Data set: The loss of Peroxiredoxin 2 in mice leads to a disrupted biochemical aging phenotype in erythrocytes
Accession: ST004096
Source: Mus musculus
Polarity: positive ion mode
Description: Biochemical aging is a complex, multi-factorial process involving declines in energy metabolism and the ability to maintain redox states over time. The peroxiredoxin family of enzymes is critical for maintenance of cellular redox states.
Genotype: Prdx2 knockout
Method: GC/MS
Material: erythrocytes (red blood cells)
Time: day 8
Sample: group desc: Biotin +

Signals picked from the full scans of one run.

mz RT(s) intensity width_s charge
150.1 338 9.2e4 1 -
58.2 338 8.7e4 3 -
71.1 338 8.7e4 2 -
146.4 338 2.5e5 2 -
133.0 338 2.2e5 2 -
145.8 338 2.1e5 2 -
131.1 338 2.0e5 1 -
100.0 338 2.0e5 2 -
221.1 338 1.8e5 2 1
177.1 338 1.7e5 1 -
193.2 338 1.3e5 1 -
243.3 338 1.3e5 1 -
144.8 338 1.2e5 1 -
242.1 338 1.1e5 2 -
152.1 338 1.1e5 1 -
150.7 338 1.1e5 1 -
178.1 338 1.1e5 1 -
117.1 338 1.1e5 1 -
135.1 338 9.3e4 1 -
157.7 338 8.0e4 2 -
103.9 338 8.0e4 1 -
168.2 338 7.8e4 1 -
153.1 338 7.5e4 1 -
228.3 338 7.3e4 2 -
167.4 338 6.5e4 1 -
194.2 338 6.3e4 1 -
189.1 338 6.3e4 2 -
132.0 338 6.2e4 2 -
130.5 338 6.2e4 3 -
100.1 338 2.5e5 2 -
173.4 338 1.7e5 1 -
58.0 338 1.3e5 1 -
158.2 338 8.8e4 2 -
102.2 338 7.2e4 2 -
66.1 338 6.3e4 4 -
188.0 338 1.1e5 2 -
134.1 338 7.4e4 1 -
133.3 339 6.5e4 4 -
187.7 340 6.1e4 1 -
133.0 340 7.7e4 2 -
66.5 341 9.5e4 2 -
392.2 341 9.3e4 1 -
96.0 341 9.1e4 4 -
71.1 341 6.1e4 1 -
193.2 341 6.0e4 3 -
56.2 342 1.1e5 1 -
100.8 342 8.5e4 2 -
99.3 342 7.2e4 1 -
146.3 342 7.5e4 2 -
66.0 342 6.6e4 1 -
86.1 342 1.1e5 1 -
176.8 342 5.8e4 2 -
93.2 343 5.8e4 1 -
205.8 343 6.9e4 2 -
188.2 343 1.0e5 6 -
193.0 343 6.1e4 3 -
144.1 344 6.1e4 1 -
131.2 344 7.6e4 2 -
66.3 344 6.0e4 2 -
130.1 344 2.0e5 1 -
209.1 344 8.7e4 5 -
130.3 345 2.1e5 1 -
202.3 345 1.1e5 1 1
174.1 345 1.1e5 1 1
116.2 345 6.4e4 1 -
72.1 345 1.9e5 2 -
59.1 345 7.7e4 2 -
96.1 346 6.2e4 3 -
102.9 347 6.0e4 3 -
76.7 347 1.6e5 2 -
103.2 347 6.5e4 2 -
210.1 347 6.3e4 2 -
133.2 348 8.6e4 2 -
255.1 348 8.3e4 1 -
211.6 348 7.3e4 1 -
206.5 348 1.8e5 2 -
188.2 348 7.7e4 6 -
96.2 349 6.8e4 3 -
173.7 349 2.0e5 2 -
253.3 349 7.4e4 1 -
93.0 349 6.2e4 1 -
209.3 349 1.2e5 2 1
71.4 349 9.0e4 2 -
66.2 350 8.9e4 2 -
190.5 350 6.7e4 2 -
191.2 350 1.3e5 2 -
146.1 350 6.0e4 3 -
132.8 351 9.2e4 3 -
221.1 351 6.4e4 1 -
148.3 352 6.2e4 1 -
68.6 352 7.2e4 2 -
205.1 353 7.1e4 1 -
95.7 353 1.0e5 3 -
96.1 354 8.6e4 1 -
205.6 354 7.6e4 2 -
206.5 354 1.4e5 2 -
209.1 355 8.8e4 4 -
189.2 356 6.3e4 2 -
191.5 358 7.0e4 2 -
188.3 358 1.5e5 3 -
72.2 359 2.4e5 2 -
74.1 359 2.3e5 2 -
189.9 359 2.2e5 2 -
145.6 359 1.8e5 1 -
131.1 359 1.1e5 2 -
59.2 359 9.0e4 2 -
100.1 359 7.7e4 4 -
65.4 359 7.1e4 2 -
78.9 359 6.1e4 1 -
66.1 359 1.6e5 2 -
133.0 359 1.2e5 1 -
78.1 359 1.0e5 2 -
132.1 359 8.6e4 2 -
69.3 359 8.6e4 3 -
56.1 359 6.1e4 2 -
87.1 359 7.2e4 1 -
71.0 359 6.2e4 2 -
96.2 359 8.0e4 3 -
70.0 359 7.7e4 2 -
169.7 359 6.7e4 2 -
68.6 360 9.5e4 2 -
206.5 360 8.7e4 2 -
130.2 360 1.1e5 3 -
192.3 362 2.2e5 2 -
191.2 362 1.2e5 1 -
163.2 362 7.3e4 1 -
192.1 362 2.2e5 2 -
163.0 362 1.3e5 1 1
95.1 362 1.0e5 1 -
70.0 362 6.5e4 1 -
179.2 362 9.3e4 2 -
135.3 362 7.1e4 1 -
133.4 363 7.2e4 2 -
86.1 363 6.0e4 2 -
65.7 363 5.9e4 1 -
282.2 364 7.9e4 1 -
133.0 365 8.9e4 7 -
188.1 365 8.7e4 6 -
96.1 365 8.6e4 2 -
66.1 365 6.5e4 1 -
119.9 365 8.7e4 2 -
71.2 366 6.0e4 2 -
170.2 366 7.5e4 2 -
131.1 366 6.0e4 2 -
69.8 368 7.6e4 2 -
66.0 368 7.1e4 2 -
99.2 368 6.0e4 2 -
100.2 368 2.3e5 2 -
115.1 368 1.6e5 1 -
143.2 368 1.3e5 2 -
114.2 368 8.0e4 2 -
171.2 368 6.6e4 2 -
142.3 368 6.1e4 2 -
169.3 369 7.0e4 2 -
57.1 369 6.8e4 1 -
201.2 369 6.5e4 1 -
129.4 370 5.9e4 1 -
85.9 371 7.6e4 1 -
187.3 371 6.6e4 2 -
268.1 371 2.5e5 1 -
107.0 371 2.2e5 1 -
291.1 371 2.2e5 1 -
288.6 371 1.9e5 1 -
289.3 371 1.6e5 1 -
287.1 371 1.6e5 1 -
142.9 371 1.3e5 2 -
318.0 371 1.2e5 1 -
279.5 371 1.1e5 1 -
219.0 371 9.8e4 1 -
305.2 371 9.2e4 1 -
220.0 371 8.3e4 2 -
307.0 371 7.7e4 1 -
272.2 371 7.2e4 1 -
53.2 371 7.0e4 1 -
308.1 371 6.6e4 1 -
102.2 371 2.5e5 1 -
79.0 371 2.4e5 1 -
85.1 371 2.3e5 1 -
130.0 371 2.2e5 1 -
204.0 371 2.2e5 2 -
60.0 371 2.1e5 1 -
203.2 371 1.9e5 1 -
161.1 371 1.9e5 1 -
280.7 371 1.8e5 3 -
176.1 371 1.8e5 2 -
106.1 371 1.7e5 1 -
152.3 371 1.7e5 1 -
291.7 371 1.6e5 1 -
56.1 371 1.6e5 1 -
150.1 371 1.6e5 1 -
166.0 371 1.6e5 1 -
219.5 371 1.6e5 1 -
290.3 371 1.6e5 1 -
66.0 371 1.5e5 2 -
252.1 371 1.4e5 1 -
129.1 371 1.4e5 1 -
254.2 371 1.4e5 1 -
164.2 371 1.3e5 2 -
84.1 371 1.3e5 1 -
175.1 371 1.3e5 2 -
